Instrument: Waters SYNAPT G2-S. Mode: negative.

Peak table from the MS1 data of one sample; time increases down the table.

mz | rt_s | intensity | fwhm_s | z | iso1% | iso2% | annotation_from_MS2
261.040 | 216 | 9.9e2 | 12 | - | - | - |
407.043 | 216 | 8.1e2 | 15 | - | - | - |
506.028 | 216 | 7.8e2 | 20 | - | - | - |
203.082 | 216 | 1.8e4 | 11 | 1 | 12 | - | C11H11N2O2-
271.069 | 216 | 8.4e3 | 13 | 1 | 15 | - | C12H12N2NaO4-
529.165 | 216 | 2.6e3 | 12 | 1 | 38 | - |
321.090 | 216 | 2.5e3 | 8 | - | - | - |
429.152 | 216 | 2.5e3 | 10 | 1 | 23 | - |
293.051 | 216 | 1.4e3 | 13 | 1 | 17 | - |
116.051 | 216 | 1.0e3 | 10 | - | - | - |
339.057 | 216 | 8.7e2 | 12 | - | - | - |
159.092 | 216 | 8.3e2 | 10 | - | - | - |
389.077 | 216 | 8.2e2 | 6 | - | - | - |
315.095 | 217 | 1.3e3 | 10 | 1 | 21 | - |
654.366 | 217 | 8.4e2 | 3 | - | - | - |
230.012 | 218 | 1.5e4 | 5 | 1 | 11 | 5 |
571.127 | 218 | 3.0e3 | 2 | - | - | - |
150.056 | 218 | 2.8e3 | 5 | - | - | - |
374.085 | 218 | 1.3e3 | 5 | - | - | - |
251.994 | 218 | 9.5e2 | 5 | - | - | - |
265.082 | 219 | 8.0e3 | 6 | 1 | 13 | - |
287.064 | 219 | 1.7e3 | 5 | 1 | 15 | - |
355.051 | 219 | 1.4e3 | 5 | - | - | - |
474.172 | 223 | 7.8e2 | 9 | - | - | - |
328.035 | 223 | 9.4e2 | 4 | - | - | - |
611.137 | 224 | 2.6e3 | 4 | 1 | 30 | - |
436.075 | 224 | 1.1e3 | 4 | - | - | - |
392.112 | 226 | 3.0e3 | 5 | 1 | 22 | - |
588.103 | 226 | 2.4e3 | 4 | 1 | 29 | 8 |
414.094 | 226 | 1.9e3 | 5 | 1 | 21 | - |
135.031 | 226 | 1.1e3 | 5 | - | - | - |
317.050 | 226 | 9.7e2 | 5 | - | - | - |
249.062 | 226 | 4.4e3 | 5 | 1 | 11 | - |
566.120 | 226 | 4.2e3 | 4 | 1 | 23 | 19 |
610.084 | 226 | 1.2e3 | 4 | 1 | 25 | - |
657.128 | 226 | 8.1e2 | 4 | - | - | - |
456.162 | 228 | 2.7e3 | 4 | 1 | 30 | - |
478.143 | 228 | 1.5e3 | 4 | - | - | - |
277.082 | 228 | 8.4e2 | 3 | - | - | - |
411.108 | 230 | 3.9e3 | 3 | 1 | 18 | 8 |
572.112 | 230 | 1.7e3 | 4 | 1 | 27 | - |
479.094 | 230 | 8.0e2 | 3 | - | - | - |
394.124 | 231 | 1.2e3 | 4 | - | - | - |
134.047 | 232 | 1.4e4 | 4 | 1 | 5 | - |
505.148 | 232 | 1.4e3 | 4 | - | - | - |
248.078 | 233 | 4.2e3 | 4 | 1 | 11 | - | C10H10N5O3-
386.119 | 234 | 7.9e2 | 4 | - | - | - |
112.986 | 235 | 1.8e3 | 36 | - | - | - |
310.930 | 235 | 7.9e2 | 5 | - | - | - |
248.960 | 236 | 1.4e3 | 23 | - | - | - |
304.096 | 236 | 8.8e2 | 10 | - | - | - |
352.063 | 236 | 1.2e3 | 5 | - | - | - |
374.044 | 236 | 8.5e2 | 5 | - | - | - |
316.946 | 237 | 1.1e3 | 15 | - | - | - |
188.986 | 237 | 1.1e3 | 6 | - | - | - |
130.966 | 238 | 9.1e2 | 18 | - | - | - |
180.973 | 238 | 7.8e2 | 8 | - | - | - |
595.139 | 238 | 3.1e3 | 2 | 1 | 21 | - |
566.120 | 240 | 5.0e3 | 4 | 1 | 31 | 13 |
588.101 | 240 | 2.6e3 | 4 | 1 | 29 | - |
610.083 | 240 | 1.5e3 | 4 | 1 | 25 | - |
218.103 | 241 | 1.9e4 | 4 | 1 | 11 | - | C9H16NO5-
286.090 | 241 | 5.7e3 | 5 | 1 | 14 | - | C10H17NNaO7-
459.194 | 241 | 3.0e3 | 4 | 1 | 23 | - |
88.040 | 241 | 2.5e3 | 4 | - | - | - |
330.116 | 241 | 2.2e3 | 4 | 1 | 17 | - |
308.072 | 241 | 1.5e3 | 4 | - | - | - |
146.082 | 241 | 1.4e3 | 4 | - | - | - |
276.061 | 241 | 8.5e2 | 6 | - | - | - |
444.172 | 241 | 7.9e2 | 4 | - | - | - |
321.090 | 242 | 8.3e3 | 4 | 1 | 16 | 7 |
389.077 | 242 | 2.2e3 | 4 | 1 | 32 | - |
275.085 | 242 | 1.7e3 | 4 | 1 | 14 | - |
259.090 | 242 | 1.6e3 | 4 | 1 | 12 | - |
240.085 | 242 | 1.1e3 | 5 | - | - | - |
448.151 | 242 | 1.0e3 | 4 | - | - | - |
371.068 | 242 | 8.3e2 | 4 | - | - | - |
124.008 | 242 | 8.2e2 | 5 | - | - | - |
516.138 | 243 | 9.1e2 | 4 | - | - | - |
749.184 | 245 | 8.1e2 | 4 | 1 | 42 | - |
349.047 | 245 | 7.7e2 | 6 | - | - | - |
198.022 | 245 | 9.6e2 | 4 | - | - | - |
246.098 | 245 | 1.2e3 | 3 | - | - | - |
117.056 | 245 | 1.2e3 | 7 | - | - | - |
171.113 | 245 | 1.0e3 | 4 | - | - | - |
268.079 | 246 | 1.4e3 | 5 | - | - | - |
272.087 | 251 | 8.2e2 | 13 | - | - | - |
221.093 | 252 | 7.8e2 | 9 | - | - | - |
456.047 | 252 | 1.9e3 | 11 | - | - | - |
382.099 | 254 | 1.4e4 | 5 | 1 | 14 | - | C14H16N5O8-
366.078 | 254 | 1.2e4 | 9 | 1 | 17 | 9 |
388.060 | 254 | 7.1e3 | 9 | 1 | 15 | 4 |
450.085 | 254 | 1.5e3 | 3 | - | - | - |
182.028 | 255 | 8.4e2 | 9 | - | - | - |
203.082 | 257 | 6.6e4 | 7 | 1 | 11 | 1 | C11H11N2O2-
429.153 | 257 | 2.3e4 | 7 | 1 | 25 | - |
225.064 | 257 | 7.4e3 | 10 | 1 | 12 | - |
497.140 | 257 | 3.6e3 | 7 | - | - | - |
116.051 | 257 | 3.5e3 | 7 | - | - | - |
315.095 | 257 | 2.7e3 | 10 | 1 | 20 | - |
655.222 | 257 | 2.6e3 | 5 | 1 | 47 | - |
142.066 | 257 | 2.4e3 | 7 | 1 | 13 | - |
159.092 | 257 | 2.0e3 | 9 | - | - | - |
303.007 | 257 | 1.9e3 | 9 | 1 | 14 | - |
261.040 | 257 | 1.8e3 | 8 | - | - | - |
507.095 | 257 | 1.6e3 | 7 | - | - | - |
451.135 | 257 | 1.6e3 | 8 | - | - | - |
565.126 | 257 | 1.5e3 | 9 | - | - | - |
723.210 | 257 | 1.2e3 | 8 | - | - | - |
323.039 | 257 | 1.2e3 | 7 | - | - | - |
333.039 | 257 | 1.0e3 | 11 | - | - | - |
287.035 | 257 | 9.5e2 | 13 | - | - | - |
263.037 | 257 | 8.1e2 | 7 | - | - | - |
271.069 | 258 | 1.9e4 | 10 | 1 | 13 | 2 | C12H12N2NaO4-
349.011 | 258 | 2.2e3 | 10 | - | - | - |
293.051 | 258 | 2.1e3 | 11 | - | - | - |
610.281 | 258 | 1.2e3 | 6 | - | - | - |
339.056 | 258 | 1.1e3 | 11 | 1 | 18 | - |
633.114 | 258 | 9.9e2 | 10 | - | - | - |
407.043 | 258 | 9.9e2 | 12 | - | - | - |
361.038 | 258 | 9.3e2 | 11 | - | - | - |
491.124 | 258 | 8.7e2 | 8 | - | - | - |
260.022 | 260 | 1.6e3 | 9 | - | - | - |
552.973 | 260 | 8.0e2 | 11 | - | - | - |
167.032 | 264 | 1.9e3 | 4 | 1 | 14 | - |
291.995 | 265 | 1.6e3 | 7 | - | - | - |
251.096 | 265 | 1.8e3 | 11 | - | - | - |
964.083 | 265 | 9.4e2 | 4 | - | - | - |
382.083 | 265 | 9.2e2 | 2 | - | - | - |
217.109 | 266 | 9.0e2 | 10 | - | - | - |
260.023 | 266 | 8.9e2 | 7 | - | - | - |
567.073 | 267 | 9.2e2 | 6 | - | - | - |
455.122 | 269 | 3.7e4 | 8 | 1 | 22 | 4 |
415.230 | 269 | 1.4e4 | 10 | - | - | - |
477.104 | 269 | 6.8e3 | 5 | 1 | 21 | - |
272.088 | 269 | 3.8e3 | 8 | 1 | 12 | - |
499.086 | 269 | 1.6e3 | 6 | - | - | - |
182.028 | 269 | 1.1e3 | 9 | - | - | - |
509.041 | 269 | 1.1e3 | 5 | - | - | - |
662.154 | 271 | 2.9e5 | 7 | 1 | 23 | 12 |
684.136 | 271 | 5.8e4 | 9 | 1 | 22 | 12 |
706.118 | 271 | 2.7e4 | 9 | 1 | 24 | 11 |
330.574 | 271 | 9.9e3 | 9 | 2 | 29 | - |
716.072 | 271 | 7.2e3 | 9 | 1 | 33 | 22 |
728.099 | 271 | 5.5e3 | 9 | 1 | 19 | - |
700.104 | 271 | 4.2e3 | 9 | 1 | 20 | - |
738.053 | 271 | 3.6e3 | 9 | 1 | 42 | 21 |
722.089 | 271 | 3.0e3 | 7 | - | - | - |
389.060 | 271 | 2.0e3 | 9 | - | - | - |
331.573 | 271 | 1.7e3 | 9 | - | - | - |
796.086 | 271 | 1.7e3 | 9 | - | - | - |
341.564 | 271 | 1.5e3 | 7 | - | - | - |
760.035 | 271 | 1.4e3 | 9 | - | - | - |
717.107 | 271 | 8.5e2 | 9 | - | - | - |
824.205 | 274 | 1.4e3 | 12 | - | - | - |
425.123 | 276 | 2.4e4 | 7 | - | - | - |
785.148 | 276 | 1.2e4 | 36 | - | - | - |
181.051 | 276 | 2.7e3 | 9 | - | - | - |
131.062 | 276 | 2.5e3 | 5 | - | - | - |
528.051 | 276 | 1.5e3 | 30 | - | - | - |
874.113 | 278 | 1.3e3 | 23 | - | - | - |
964.080 | 280 | 8.1e2 | 21 | - | - | - |
828.109 | 281 | 2.4e3 | 25 | 1 | 38 | - |
391.570 | 281 | 1.3e3 | 30 | 2 | 56 | - |
896.095 | 281 | 1.6e3 | 23 | - | - | - |
255.088 | 282 | 1.2e3 | 36 | - | - | - |
93.035 | 282 | 8.9e2 | 8 | - | - | - |
102.949 | 282 | 8.9e2 | 18 | - | - | - |
495.601 | 282 | 8.7e2 | 11 | 2 | 84 | - |
784.146 | 283 | 4.4e4 | 32 | - | - | - |
806.127 | 283 | 1.3e4 | 38 | 1 | 32 | 9 |
172.991 | 283 | 9.0e3 | 13 | 1 | 7 | 7 | C6H6O4S [M-H]-
838.064 | 283 | 1.3e3 | 21 | 1 | 45 | - |
860.045 | 283 | 8.8e2 | 23 | 1 | 47 | - |
786.151 | 283 | 3.4e3 | 34 | - | - | - |
240.910 | 283 | 1.1e3 | 39 | - | - | - |
822.098 | 283 | 8.4e2 | 17 | - | - | - |
190.928 | 283 | 1.2e3 | 50 | - | - | - |
391.572 | 287 | 1.1e3 | 7 | - | - | - |
506.090 | 288 | 8.0e2 | 15 | - | - | - |
495.099 | 289 | 2.3e3 | 13 | - | - | - |
443.226 | 290 | 9.9e2 | 3 | - | - | - |
148.044 | 291 | 8.2e2 | 4 | - | - | - |
190.054 | 292 | 4.8e3 | 10 | 1 | 12 | 7 |
403.097 | 292 | 7.9e2 | 5 | - | - | - |
866.402 | 292 | 7.8e2 | 4 | 2 | 87 | - |
258.041 | 292 | 1.4e3 | 4 | - | - | - |
146.939 | 292 | 1.1e3 | 49 | - | - | - |
455.095 | 292 | 5.8e3 | 29 | - | - | - |
302.067 | 292 | 1.0e3 | 7 | - | - | - |
470.141 | 292 | 9.7e2 | 3 | - | - | - |
613.333 | 294 | 2.0e3 | 3 | 2 | 50 | - |
158.082 | 294 | 1.7e3 | 9 | 1 | 15 | - |
227.140 | 294 | 1.0e3 | 13 | - | - | - |
371.104 | 295 | 1.7e3 | 4 | 1 | 15 | - |
205.098 | 295 | 9.7e2 | 4 | - | - | - |
230.996 | 295 | 9.2e2 | 7 | - | - | - |
477.077 | 295 | 8.1e2 | 22 | - | - | - |
456.099 | 295 | 1.2e3 | 23 | - | - | - |
572.265 | 296 | 1.0e3 | 3 | - | - | - |
